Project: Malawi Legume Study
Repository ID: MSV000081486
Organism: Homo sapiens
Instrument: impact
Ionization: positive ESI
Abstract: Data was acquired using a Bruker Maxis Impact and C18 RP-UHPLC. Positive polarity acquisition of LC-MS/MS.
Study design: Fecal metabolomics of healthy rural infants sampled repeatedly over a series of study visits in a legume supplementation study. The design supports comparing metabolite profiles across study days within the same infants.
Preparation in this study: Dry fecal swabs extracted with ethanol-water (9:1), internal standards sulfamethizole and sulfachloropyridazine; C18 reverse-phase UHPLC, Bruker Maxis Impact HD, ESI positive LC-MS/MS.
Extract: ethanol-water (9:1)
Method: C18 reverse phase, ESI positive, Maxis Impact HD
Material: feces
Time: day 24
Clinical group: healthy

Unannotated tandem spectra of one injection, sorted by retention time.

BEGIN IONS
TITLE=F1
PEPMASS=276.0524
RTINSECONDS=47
137.059 100
276.052 59
196.093 59
136.052 35
137.037 25
217.014 16
234.050 16
138.063 15
154.089 14
123.083 10
129.083 10
262.177 10
185.015 10
231.994 10
211.052 9
232.983 9
197.043 9
246.955 9
257.083 9
262.103 9
265.099 9
224.004 8
END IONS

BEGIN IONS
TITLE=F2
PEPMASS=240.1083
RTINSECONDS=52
240.110 100
198.084 61
223.085 25
216.052 20
181.067 14
226.136 8
164.977 7
88.039 7
192.029 7
232.211 7
163.016 7
164.065 6
197.993 6
201.009 6
138.064 6
135.067 6
156.889 6
172.951 6
81.032 6
234.982 6
139.077 5
210.125 5
END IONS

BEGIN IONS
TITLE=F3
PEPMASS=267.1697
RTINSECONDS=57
267.166 100
211.027 48
257.030 34
193.015 23
250.141 21
137.061 21
179.070 16
229.042 15
217.048 13
202.014 11
258.037 11
243.990 10
251.147 10
102.037 9
83.074 9
216.986 9
206.953 9
141.101 8
120.076 7
226.977 7
106.035 7
123.039 7
END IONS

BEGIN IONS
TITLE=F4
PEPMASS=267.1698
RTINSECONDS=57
267.167 100
257.034 45
137.061 33
250.139 30
211.022 17
193.016 16
179.071 15
258.037 14
239.025 11
238.988 10
234.120 9
114.092 9
251.145 8
193.128 8
231.002 8
204.043 7
202.043 7
118.066 7
119.048 7
245.046 7
175.000 6
177.024 6
END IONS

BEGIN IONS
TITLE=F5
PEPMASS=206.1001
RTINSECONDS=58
188.070 100
146.060 50
144.080 12
118.066 11
159.091 11
189.076 10
132.080 7
143.072 6
170.060 4
142.064 4
130.066 3
147.062 3
115.055 3
206.099 2
END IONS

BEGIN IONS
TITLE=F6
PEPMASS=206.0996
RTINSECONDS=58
188.070 100
146.060 35
118.064 14
144.079 12
189.073 10
159.091 8
132.079 6
147.062 3
143.072 3
170.058 3
206.099 2
115.055 2
END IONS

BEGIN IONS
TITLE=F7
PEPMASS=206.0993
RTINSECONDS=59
188.070 100
146.060 32
144.079 11
159.091 11
118.065 9
189.075 9
142.064 4
143.073 4
132.081 3
170.056 3
END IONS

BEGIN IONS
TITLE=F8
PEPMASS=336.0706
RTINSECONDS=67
136.077 100
104.074 71
130.062 67
248.891 65
179.004 60
142.049 56
259.958 56
278.926 56
194.946 52
155.072 50
291.198 50
136.120 48
150.064 48
193.055 48
218.088 48
333.196 48
113.962 46
176.883 46
191.113 46
313.206 44
336.074 44
208.058 42
END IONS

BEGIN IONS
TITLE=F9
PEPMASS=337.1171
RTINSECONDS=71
130.064 100
271.955 64
335.185 63
153.811 52
167.991 52
266.025 52
223.004 47
230.139 45
176.070 44
307.853 44
146.060 42
151.065 42
285.056 42
140.959 39
204.019 38
255.135 38
224.004 34
277.137 34
174.061 33
189.024 33
177.110 31
270.979 30
END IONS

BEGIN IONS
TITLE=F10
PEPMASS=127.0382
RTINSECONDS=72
127.038 100
84.960 68
111.996 7
81.033 6
102.954 6
108.044 5
90.949 5
99.087 4
END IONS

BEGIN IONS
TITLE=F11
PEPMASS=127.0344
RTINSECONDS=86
84.958 100
94.992 20
107.024 19
84.044 17
102.967 14
114.968 13
121.002 12
120.985 11
END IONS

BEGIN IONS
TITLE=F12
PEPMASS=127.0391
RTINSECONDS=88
127.038 100
84.959 57
120.980 10
102.971 10
80.994 5
82.064 4
109.024 4
END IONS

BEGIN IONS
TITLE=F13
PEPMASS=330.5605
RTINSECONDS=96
162.055 100
282.028 72
190.050 28
208.057 27
149.059 26
202.017 15
192.034 14
220.026 14
228.056 14
210.047 14
238.037 13
256.049 11
264.020 11
283.035 11
300.033 11
281.783 10
229.148 10
163.059 9
235.988 8
180.063 8
200.000 8
213.081 7
END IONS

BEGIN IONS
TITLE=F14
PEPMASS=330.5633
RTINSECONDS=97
162.055 100
282.030 76
190.049 49
208.059 42
149.058 21
238.039 19
210.043 17
254.036 17
300.044 14
229.144 11
192.034 11
236.047 11
202.013 11
163.032 10
117.059 9
311.218 9
129.097 8
220.023 8
128.067 8
203.104 8
221.027 7
313.278 7
END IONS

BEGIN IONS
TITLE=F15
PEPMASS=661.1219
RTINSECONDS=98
453.060 100
282.028 60
246.006 45
454.066 39
471.078 26
264.020 24
273.022 18
472.046 16
453.444 15
256.051 14
135.109 13
192.035 13
184.072 12
202.017 12
283.034 12
333.098 12
472.546 12
614.529 12
647.163 12
453.001 11
495.307 11
254.033 11
END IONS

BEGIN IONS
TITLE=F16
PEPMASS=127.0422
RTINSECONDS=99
127.038 100
102.972 41
84.960 27
115.969 11
116.970 10
111.040 9
109.030 8
85.960 7
120.981 7
110.061 6
END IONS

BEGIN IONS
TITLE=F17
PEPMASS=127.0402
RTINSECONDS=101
127.038 100
84.959 43
120.978 6
98.996 6
END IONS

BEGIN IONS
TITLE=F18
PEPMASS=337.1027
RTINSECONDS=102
337.106 100
130.064 16
174.052 4
331.999 4
300.046 3
316.093 3
320.112 3
289.066 3
167.995 3
230.938 3
158.983 3
191.108 3
303.044 3
141.970 3
335.088 3
148.044 2
335.178 2
293.105 2
301.931 2
294.959 2
237.018 2
296.132 2
END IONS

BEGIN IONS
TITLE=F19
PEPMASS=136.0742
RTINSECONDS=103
136.076 100
105.036 27
113.019 9
END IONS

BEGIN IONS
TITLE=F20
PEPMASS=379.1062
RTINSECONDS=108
379.102 100
337.204 14
190.964 12
222.956 11
219.023 10
235.087 9
282.014 9
280.952 8
215.137 8
89.059 8
112.993 8
123.012 7
247.871 7
354.187 7
145.084 7
152.072 7
250.118 7
267.042 7
85.029 7
199.179 7
201.126 7
144.078 6
END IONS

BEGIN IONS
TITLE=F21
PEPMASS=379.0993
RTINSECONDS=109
379.096 100
235.048 12
288.132 12
313.216 7
211.006 7
365.073 7
375.092 7
282.035 6
345.093 6
360.114 6
357.117 6
207.037 5
250.986 5
295.023 5
317.195 5
319.011 5
246.156 5
332.144 5
355.901 5
127.144 5
209.063 5
318.679 5
END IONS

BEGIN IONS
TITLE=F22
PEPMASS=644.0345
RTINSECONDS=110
640.444 100
245.113 94
526.584 94
493.121 88
380.281 85
329.874 82
509.461 79
510.281 79
640.967 76
98.060 73
306.013 73
506.189 73
571.140 73
603.550 73
622.050 73
149.063 67
344.940 67
530.101 67
177.052 64
530.254 64
597.018 64
462.877 61
END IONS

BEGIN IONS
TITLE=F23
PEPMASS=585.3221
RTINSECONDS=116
314.171 100
217.120 41
415.211 36
188.111 20
143.116 17
171.107 15
328.932 14
451.087 14
455.706 14
432.526 12
144.119 12
331.043 12
468.379 12
315.171 11
315.201 11
372.357 11
195.111 10
318.032 10
582.298 10
274.098 10
571.592 10
272.158 10
END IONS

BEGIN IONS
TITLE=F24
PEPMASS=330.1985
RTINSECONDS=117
86.097 100
183.148 83
274.158 81
330.200 61
225.128 47
126.053 41
211.144 39
149.060 37
156.077 30
313.199 30
110.072 23
195.115 22
255.151 20
294.185 18
283.123 18
313.075 17
316.184 16
98.058 16
167.118 15
196.113 15
244.021 15
312.190 15
END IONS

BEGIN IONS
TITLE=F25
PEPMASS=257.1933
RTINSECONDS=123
257.194 100
238.181 79
220.169 52
161.073 11
180.138 10
198.147 9
86.096 9
152.105 9
192.174 9
221.172 8
113.056 8
114.052 8
219.982 8
121.091 7
122.094 7
187.132 7
220.039 6
254.998 6
96.080 6
120.077 6
179.160 6
178.831 6
END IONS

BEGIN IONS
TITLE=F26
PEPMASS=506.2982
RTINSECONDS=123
506.296 100
215.137 36
312.185 24
313.193 16
410.242 15
98.060 13
370.695 11
409.237 10
126.054 10
355.963 9
487.932 8
418.779 8
437.506 7
453.337 7
490.182 7
436.531 7
489.861 7
127.085 7
147.042 6
188.872 6
467.064 6
490.252 6
END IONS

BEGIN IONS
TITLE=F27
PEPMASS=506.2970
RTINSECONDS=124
506.295 100
312.195 37
215.138 31
409.239 26
195.112 18
313.198 10
397.020 9
98.060 9
167.117 8
455.019 7
484.032 7
316.979 6
425.068 6
216.136 5
268.096 5
367.690 5
481.066 5
503.215 5
354.970 5
495.691 5
261.051 4
345.169 4
END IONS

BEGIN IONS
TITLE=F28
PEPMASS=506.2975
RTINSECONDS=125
506.295 100
312.190 24
409.253 18
215.138 14
195.112 8
167.118 6
416.950 5
98.062 4
390.996 4
355.207 4
159.094 4
179.092 4
467.065 4
204.096 3
215.097 3
331.036 3
292.973 3
396.048 3
346.371 3
378.116 3
356.994 3
422.020 3
END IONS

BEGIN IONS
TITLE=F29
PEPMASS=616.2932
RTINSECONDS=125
616.293 100
558.014 86
243.943 79
212.911 67
229.160 58
351.962 57
477.994 52
185.948 49
525.563 43
579.148 43
247.932 41
393.984 41
213.129 40
371.992 40
360.918 38
187.060 37
252.924 37
486.673 37
540.005 36
613.307 35
250.906 34
186.964 33
END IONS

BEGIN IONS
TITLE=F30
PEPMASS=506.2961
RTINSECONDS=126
506.298 100
312.190 31
215.142 14
126.055 10
409.246 9
98.058 9
313.195 6
373.099 5
386.976 5
390.193 5
168.122 4
495.757 4
322.284 4
184.039 4
294.781 4
357.115 4
391.105 4
317.080 4
357.750 4
400.161 4
442.186 4
87.055 4
END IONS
